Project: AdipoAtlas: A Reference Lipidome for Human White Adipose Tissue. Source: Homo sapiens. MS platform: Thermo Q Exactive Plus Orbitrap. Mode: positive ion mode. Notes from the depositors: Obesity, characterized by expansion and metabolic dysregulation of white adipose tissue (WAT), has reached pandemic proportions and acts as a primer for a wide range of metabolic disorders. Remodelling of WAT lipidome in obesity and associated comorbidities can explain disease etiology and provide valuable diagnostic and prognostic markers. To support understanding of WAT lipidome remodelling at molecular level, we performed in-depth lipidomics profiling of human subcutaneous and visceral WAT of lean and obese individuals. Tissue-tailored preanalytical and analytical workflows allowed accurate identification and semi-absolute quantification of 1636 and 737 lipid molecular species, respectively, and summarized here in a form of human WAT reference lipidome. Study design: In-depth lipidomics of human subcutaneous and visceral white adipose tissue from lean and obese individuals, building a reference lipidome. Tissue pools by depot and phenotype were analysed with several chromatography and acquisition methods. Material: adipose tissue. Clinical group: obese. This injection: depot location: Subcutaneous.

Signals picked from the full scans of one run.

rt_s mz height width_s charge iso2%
469 370.257 8.2e5 7 2 -
470 189.114 4.6e5 14 - -
470 161.082 2.8e6 2 1 -
470 179.093 2.3e6 2 1 -
470 223.064 9.6e5 2 - -
470 175.098 7.7e5 4 - -
470 202.109 7.6e5 5 - -
470 170.027 5.8e5 16 - -
470 153.077 5.0e5 18 - -
471 164.128 2.3e6 3 - -
471 151.098 2.1e6 8 - -
471 815.700 2.4e6 2 1 -
471 697.526 2.3e6 2 1 9
471 723.540 1.7e6 2 1 -
471 673.528 1.4e6 2 - -
471 741.530 1.3e6 3 1 -
471 711.541 1.2e6 2 1 11
471 428.373 1.1e6 2 1 -
471 801.684 9.8e5 2 - -
471 738.647 6.6e5 2 - -
471 687.544 5.0e5 2 1 -
471 636.496 4.5e5 2 - -
471 785.653 4.5e5 2 - -
473 674.531 7.1e5 4 - -
473 357.249 6.7e5 4 - -
474 165.077 1.7e6 11 - -
474 179.093 1.5e6 9 - -
474 152.082 9.4e5 14 - -
474 175.098 9.4e5 8 - -
474 202.109 6.9e5 9 - -
474 177.077 4.5e5 4 1 -
475 151.098 1.9e6 4 - -
475 508.377 1.6e6 5 1 -
475 661.528 6.9e5 3 1 -
476 268.998 1.4e6 3 - -
476 424.342 1.4e6 4 - -
476 186.995 1.1e6 4 - -
476 741.531 5.6e5 3 - -
476 284.972 5.2e5 3 - -
479 343.233 9.5e5 6 1 -
479 363.747 8.4e5 6 2 -
479 685.468 8.4e5 5 - -
479 719.570 7.6e5 6 1 -
479 506.361 2.3e6 4 1 5
479 562.344 1.8e6 13 2 -
479 190.109 1.0e6 19 1 8
480 153.114 3.1e6 6 - -
480 151.098 2.8e6 3 - -
480 165.114 1.7e6 13 - -
480 178.109 1.3e6 6 - -
480 192.124 1.3e6 6 - -
480 167.129 1.0e6 6 1 -
480 167.093 8.9e5 15 - -
480 176.093 8.2e5 3 1 -
480 177.114 7.9e5 15 - -
480 169.109 6.5e5 5 - -
480 204.125 6.2e5 6 - -
480 181.108 6.2e5 30 - -
480 194.140 6.2e5 6 - -
480 179.129 5.7e5 5 - -
480 217.120 5.3e5 4 - -
480 188.093 5.1e5 15 - -
480 206.140 5.1e5 5 - -
480 152.118 5.0e5 6 - -
480 183.124 4.4e5 4 - -
481 544.340 1.7e6 7 1 -
481 159.970 1.2e6 7 - -
481 398.327 8.3e5 7 1 -
484 546.355 7.2e5 5 1 -
485 551.382 1.8e6 5 1 5
485 502.327 1.4e6 4 1 -
485 528.394 1.1e6 5 - -
485 184.073 8.5e5 7 - -
486 186.996 8.5e5 6 - -
486 151.098 3.0e6 15 1 -
486 165.077 1.6e6 6 - -
486 167.093 9.3e5 6 - -
486 154.098 8.2e5 30 - -
486 155.129 6.0e5 9 - -
486 180.125 5.7e5 5 - -
487 157.975 3.2e6 15 - -
487 165.051 1.9e6 14 - -
487 158.013 1.3e6 18 - -
487 584.859 1.3e6 9 - -
487 159.970 1.2e6 5 - -
487 180.979 1.2e6 17 - -
487 175.985 8.4e5 10 - -
487 211.013 8.4e5 10 - -
487 258.110 7.5e5 15 - -
487 222.005 7.1e5 17 - -
487 158.973 6.2e5 7 - -
487 158.154 6.0e5 17 - -
487 370.295 4.6e5 6 1 -
487 202.994 4.4e5 15 - -
490 372.311 7.7e5 5 1 -
490 262.982 4.4e5 6 - -
490 584.357 2.3e6 10 - -
490 165.051 1.8e6 5 - -
490 199.999 1.0e6 19 - -
490 568.340 6.9e5 4 1 -
490 184.073 6.6e5 2 - -
493 177.077 4.5e5 7 - -
494 161.082 1.6e6 8 1 -
494 165.077 1.4e6 8 - -
494 179.093 1.3e6 8 - -
494 202.109 7.4e5 7 - -
494 175.098 8.0e5 7 - -
494 186.996 5.9e5 6 - -
494 222.055 5.3e5 4 - -
495 518.323 9.6e5 3 1 -
495 188.093 4.5e5 3 - -
495 540.331 5.7e5 9 2 -
495 486.255 5.3e5 6 1 -
496 606.370 2.5e6 9 2 -
496 566.322 1.3e6 3 1 -
496 494.324 1.0e6 6 1 -
496 184.073 7.0e5 3 - -
496 562.327 5.9e5 2 1 -
499 151.098 2.1e6 5 - -
499 482.324 7.6e5 5 1 -
499 627.368 7.4e5 5 1 -
499 284.177 6.8e5 5 - -
499 548.372 6.8e5 5 2 -
499 200.997 3.1e6 9 1 -
499 407.189 2.7e6 4 1 -
499 567.355 1.9e6 5 1 6
499 165.051 1.9e6 6 1 -
499 429.171 1.7e6 2 1 -
499 186.996 1.7e6 3 - -
499 268.998 1.4e6 4 - -
499 550.375 7.2e5 5 - -
499 222.005 6.7e5 2 - -
499 222.055 5.9e5 2 - -
499 1079.773 5.7e5 3 1 15
499 423.163 5.7e5 3 1 -
499 203.996 4.9e5 9 - -
500 607.373 5.5e5 9 - -
501 157.975 3.3e6 2 - -
501 529.422 5.0e5 4 - -
501 510.356 9.5e5 5 1 -
501 175.098 7.8e5 6 - -
502 584.357 2.5e6 7 2 -
502 151.098 1.9e6 3 - -
502 344.280 6.3e5 3 1 -
503 157.975 3.4e6 2 - -
503 542.323 2.4e6 6 1 -
503 159.970 1.3e6 2 - -
503 534.296 1.1e6 2 - -
503 558.296 5.0e5 2 1 -
504 179.093 1.7e6 7 1 -
504 223.064 4.5e5 5 - -
504 156.077 7.2e5 6 1 -
505 161.082 1.9e6 5 - -
505 151.098 1.7e6 3 - -
505 165.077 1.4e6 5 - -
505 152.082 7.3e5 8 1 -
507 534.296 9.1e5 2 1 -
508 219.170 5.1e5 3 - -
508 516.307 5.0e5 3 1 -
509 584.357 2.0e6 3 2 -
509 151.098 2.0e6 4 - -
509 268.999 8.1e5 9 - -
509 175.098 6.9e5 4 - -
513 200.997 3.2e6 8 - -
513 606.370 2.9e6 4 2 -
513 165.051 2.3e6 5 - -
513 199.999 1.3e6 7 - -
513 186.996 9.0e5 4 - -
513 222.005 8.4e5 5 - -
513 222.055 5.9e5 3 - -
514 161.082 7.6e5 5 - -
516 157.975 3.5e6 14 1 39
516 158.013 1.2e6 8 - -
516 180.979 1.0e6 8 - -
516 175.985 1.0e6 15 1 38
516 158.973 7.4e5 14 - -
516 151.098 1.7e6 9 - -
516 468.309 1.4e6 4 1 -
518 161.082 1.1e6 2 - -
518 165.077 1.0e6 4 - -
520 268.999 6.4e5 4 - -
521 508.377 2.4e6 2 1 4
521 628.383 2.2e6 2 2 -
521 165.051 2.0e6 6 1 16
521 151.098 1.7e6 3 1 -
521 211.013 8.5e5 6 - -
521 562.344 7.7e5 2 2 -
521 167.129 7.6e5 6 - -
521 222.005 7.4e5 2 - -
521 510.392 6.9e5 4 1 -
521 154.059 6.1e5 3 - -
521 186.996 6.0e5 4 - -
521 222.055 5.5e5 3 - -
521 158.154 5.4e5 14 - -
521 169.109 5.0e5 6 - -
521 203.996 4.6e5 3 - -
523 530.281 4.9e5 2 1 -
525 161.082 1.3e6 6 - -
525 223.064 4.8e5 7 - -
525 165.077 1.3e6 6 1 3
525 179.093 1.1e6 6 1 -
525 167.093 7.7e5 5 1 -
525 175.098 7.2e5 3 1 9
525 202.109 6.0e5 5 1 -
526 152.082 7.5e5 5 - -
527 482.361 2.7e6 2 1 4
527 151.098 2.3e6 6 - -
527 606.370 2.0e6 3 2 -
527 628.383 1.5e6 3 2 -
527 451.215 1.2e6 2 1 -
527 199.999 9.8e5 3 - -
527 329.317 5.2e5 3 1 -
527 222.005 5.1e5 3 - -
527 562.344 4.8e5 3 - -
527 473.197 4.7e5 4 - -
529 151.098 1.6e6 2 - -
529 167.093 7.1e5 12 - -
529 175.098 6.6e5 3 - -
529 202.109 5.1e5 2 - -
529 214.086 4.9e5 5 - -
530 482.361 3.4e6 4 1 -
530 451.215 8.8e5 4 - -
530 158.973 6.6e5 2 - -
531 159.970 1.5e6 5 1 -
531 158.013 1.4e6 9 - -
531 180.979 1.0e6 9 - -
531 175.985 9.8e5 9 - -
531 158.973 7.2e5 8 - -
531 158.154 5.7e5 9 - -
531 606.370 2.5e6 5 2 -
531 562.344 5.6e5 4 - -
532 151.098 2.4e6 4 - -
532 165.114 1.7e6 11 - -
532 204.125 6.1e5 5 - -
532 206.140 5.0e5 4 - -
532 222.055 4.7e5 2 - -
535 718.550 9.7e5 3 1 10
535 268.999 6.6e5 4 - -
535 186.996 6.0e5 6 - -
535 200.005 5.1e5 9 - -
535 222.055 5.1e5 3 - -
535 203.996 4.8e5 9 - -
535 179.129 4.6e5 4 - -
537 628.383 2.6e6 5 2 -
537 199.999 1.2e6 9 - -
537 650.396 9.1e5 2 2 -
537 222.005 7.2e5 5 - -
537 288.217 5.0e5 3 1 -
537 202.994 4.6e5 9 - -
538 161.082 1.4e6 2 - -
538 165.077 1.4e6 2 - -
538 175.098 6.3e5 4 1 -
538 223.064 5.6e5 2 - -
539 214.085 6.1e5 8 - -
539 628.383 1.9e6 4 1 -
539 606.370 1.1e6 4 2 -
541 157.975 3.4e6 4 - -
541 199.999 1.0e6 6 - -
542 301.285 1.9e6 6 - -
542 216.086 1.8e6 3 - -
544 268.999 5.7e5 7 - -
544 161.082 1.1e6 4 - -
545 222.055 4.5e5 2 - -
547 161.082 1.3e6 2 1 -
547 202.109 5.4e5 2 - -
548 165.077 1.5e6 4 - -
548 216.086 2.7e6 50 - -
550 151.098 2.5e6 6 1 4
550 165.114 1.4e6 7 1 -
550 192.125 1.0e6 6 1 -
550 194.140 6.8e5 6 1 8
550 155.129 5.5e5 6 - -
550 180.125 5.2e5 5 - -
551 175.098 6.5e5 2 - -
551 268.999 5.0e5 7 - -
551 152.118 5.0e5 6 - -
551 628.383 2.6e6 5 2 -
551 165.051 2.2e6 9 - -
551 584.357 7.0e5 7 2 -
551 186.996 5.9e5 5 - -
551 574.307 5.8e5 4 1 -
551 182.032 4.9e5 6 - -
552 199.999 1.2e6 7 - -
554 163.098 3.0e6 4 - -
554 151.098 1.8e6 3 - -
554 161.082 1.1e6 3 - -
554 223.064 4.9e5 3 - -
555 490.286 2.2e6 5 1 3
555 495.242 5.9e5 7 1 -
557 161.082 9.0e5 4 - -
558 650.396 2.2e6 5 2 -
558 222.005 6.1e5 6 - -
558 222.055 5.8e5 5 - -
559 157.975 3.4e6 7 - -
560 223.064 4.5e5 6 - -
561 165.077 1.5e6 5 - -
561 161.082 1.4e6 2 - -
561 175.098 7.7e5 3 - -
562 151.098 1.9e6 14 - -
562 179.093 1.1e6 5 - -
562 167.093 7.8e5 21 - -
562 152.082 7.6e5 5 1 -
562 156.077 4.9e5 5 - -
562 177.077 4.6e5 4 - -
563 186.996 6.6e5 9 - -
563 268.999 6.5e5 8 - -
564 628.383 1.3e6 5 2 -
564 650.898 1.3e6 2 2 -
564 222.055 5.5e5 2 - -
567 157.975 3.2e6 7 - -
567 200.997 2.6e6 3 - -
567 158.973 7.8e5 7 - -
568 165.051 2.2e6 8 1 -
568 153.114 2.0e6 17 - -
568 672.409 1.6e6 3 2 -
568 606.370 8.9e5 3 2 -
568 222.005 5.4e5 3 - -
568 222.055 5.0e5 3 - -
573 161.082 1.4e6 5 - -
573 152.082 8.3e5 6 - -
573 175.098 8.3e5 5 - -
576 165.114 9.7e5 3 - -
576 175.098 8.1e5 2 - -
576 167.093 5.9e5 3 - -
578 650.396 2.1e6 4 2 -
578 222.005 5.8e5 4 - -
580 165.077 1.6e6 11 - -
580 161.082 1.5e6 8 - -
580 179.093 1.3e6 11 - -
580 167.093 7.6e5 9 - -
580 152.082 7.5e5 10 - -
580 154.098 6.7e5 16 - -
580 176.093 5.7e5 12 1 -
581 534.313 1.7e6 5 1 -
582 223.064 6.2e5 13 - -
583 255.227 9.8e5 4 1 44
583 151.098 2.2e6 15 - -
583 672.409 1.5e6 3 2 -
583 177.114 6.9e5 12 1 -
583 222.055 5.4e5 3 - -
583 182.032 4.8e5 8 - -
584 153.114 2.0e6 3 - -
584 165.114 1.2e6 9 - -
584 175.098 7.2e5 8 - -
584 156.079 5.9e5 3 1 -
584 202.109 5.7e5 11 - -
584 628.383 5.2e5 3 - -
587 156.079 6.3e5 4 - -
588 153.114 1.5e6 3 - -
588 672.409 1.2e6 4 2 -
588 650.396 8.8e5 4 2 -
588 694.422 8.6e5 4 - -
588 628.383 7.6e5 4 2 -
588 222.055 4.4e5 2 - -
590 161.082 1.4e6 2 - -
590 179.093 1.1e6 2 - -
590 175.098 7.2e5 2 - -
591 175.985 9.6e5 8 - -
592 165.051 2.2e6 3 - -
592 210.059 1.1e6 202 - -
592 211.013 1.1e6 6 - -
592 694.423 9.4e5 2 2 -
592 628.383 8.8e5 2 2 -
592 153.114 1.8e6 3 - -
593 214.085 5.2e5 21 - -
594 175.985 9.1e5 2 - -
595 153.114 2.0e6 21 - -
595 151.098 1.9e6 11 - -
595 177.114 5.4e5 10 - -
596 165.077 1.5e6 4 - -
596 161.082 1.4e6 3 1 -
596 179.093 1.2e6 4 1 -
596 152.082 7.3e5 4 1 -
596 175.098 7.0e5 3 - -
596 167.093 6.8e5 9 1 -
596 156.077 6.0e5 4 1 -
596 202.109 5.8e5 4 - -
596 223.064 5.6e5 3 - -
598 672.409 1.6e6 8 2 -
602 161.082 1.2e6 5 - -
604 157.975 3.3e6 8 1 39
604 231.116 2.0e6 8 - -
604 175.985 9.1e5 8 - -
605 165.077 1.5e6 3 - -
605 161.082 1.4e6 2 - -
605 175.098 5.6e5 3 - -
607 211.013 1.3e6 15 - -
607 158.013 1.2e6 8 - -
607 578.339 9.9e5 5 1 -
607 180.979 7.2e5 15 - -
608 235.173 6.7e5 6 1 -
608 468.960 4.6e5 8 - -
609 158.973 6.3e5 9 - -
610 165.051 2.4e6 6 - -
610 694.422 1.2e6 7 2 -
610 210.059 1.1e6 44 - -
610 199.999 1.1e6 7 - -
610 222.005 6.2e5 6 - -
610 650.396 7.8e5 6 2 -
610 222.055 5.9e5 6 - -
